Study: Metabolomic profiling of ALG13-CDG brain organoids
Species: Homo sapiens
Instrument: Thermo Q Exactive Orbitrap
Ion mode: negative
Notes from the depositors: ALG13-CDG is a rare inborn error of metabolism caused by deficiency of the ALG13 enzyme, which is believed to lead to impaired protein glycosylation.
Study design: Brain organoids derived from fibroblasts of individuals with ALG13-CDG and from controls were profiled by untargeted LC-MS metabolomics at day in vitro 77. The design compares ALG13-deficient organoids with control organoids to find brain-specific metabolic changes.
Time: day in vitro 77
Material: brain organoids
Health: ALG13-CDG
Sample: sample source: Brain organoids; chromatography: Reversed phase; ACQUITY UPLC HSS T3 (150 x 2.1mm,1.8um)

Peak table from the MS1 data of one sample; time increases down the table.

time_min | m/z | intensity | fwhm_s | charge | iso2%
16.30 | 198.114 | 1.2e6 | 77 | - | -
16.31 | 132.924 | 3.2e6 | 7 | - | -
16.31 | 173.009 | 1.5e6 | 18 | - | -
16.33 | 130.944 | 1.1e7 | 3 | - | -
16.34 | 116.929 | 1.4e7 | 4 | - | -
16.35 | 141.002 | 6.3e5 | 10 | - | -
16.37 | 115.921 | 1.9e7 | 3 | - | -
16.37 | 134.895 | 5.1e6 | 3 | - | -
16.39 | 141.017 | 1.4e7 | 8 | - | -
16.40 | 130.944 | 9.9e6 | 6 | - | -
16.41 | 194.095 | 6.9e5 | 28 | 1 | -
16.44 | 157.087 | 2.5e6 | 17 | - | -
16.45 | 87.045 | 1.6e7 | 3 | - | -
16.47 | 134.895 | 7.3e6 | 7 | - | -
16.48 | 116.929 | 1.2e7 | 4 | - | -
16.48 | 141.017 | 1.2e7 | 5 | - | -
16.52 | 87.045 | 1.8e7 | 4 | - | -
16.52 | 157.087 | 4.4e6 | 5 | - | -
16.53 | 87.045 | 1.6e7 | 2 | - | -
16.53 | 159.103 | 8.3e6 | 8 | - | -
16.53 | 134.895 | 7.9e6 | 4 | - | -
16.53 | 119.035 | 5.0e6 | 3 | - | -
16.55 | 141.017 | 1.2e7 | 9 | - | -
16.55 | 136.892 | 2.6e6 | 31 | - | -
16.55 | 135.895 | 9.7e5 | 26 | - | -
16.56 | 87.045 | 1.7e7 | 4 | - | -
16.56 | 130.944 | 9.9e6 | 5 | - | -
16.56 | 134.895 | 8.3e6 | 8 | - | -
16.56 | 119.035 | 4.4e6 | 6 | - | -
16.56 | 270.135 | 1.5e6 | 19 | - | -
16.57 | 132.924 | 2.8e6 | 18 | - | -
16.63 | 364.081 | 2.6e6 | 13 | 1 | 5
16.65 | 130.944 | 1.0e7 | 5 | - | -
16.67 | 212.075 | 1.2e7 | 8 | - | -
16.69 | 159.103 | 1.8e7 | 9 | - | -
16.70 | 134.895 | 6.3e6 | 19 | - | -
16.71 | 119.035 | 4.5e6 | 10 | - | -
16.72 | 141.017 | 1.1e7 | 17 | - | -
16.72 | 130.944 | 1.0e7 | 11 | - | -
16.72 | 157.087 | 6.7e6 | 31 | 1 | -
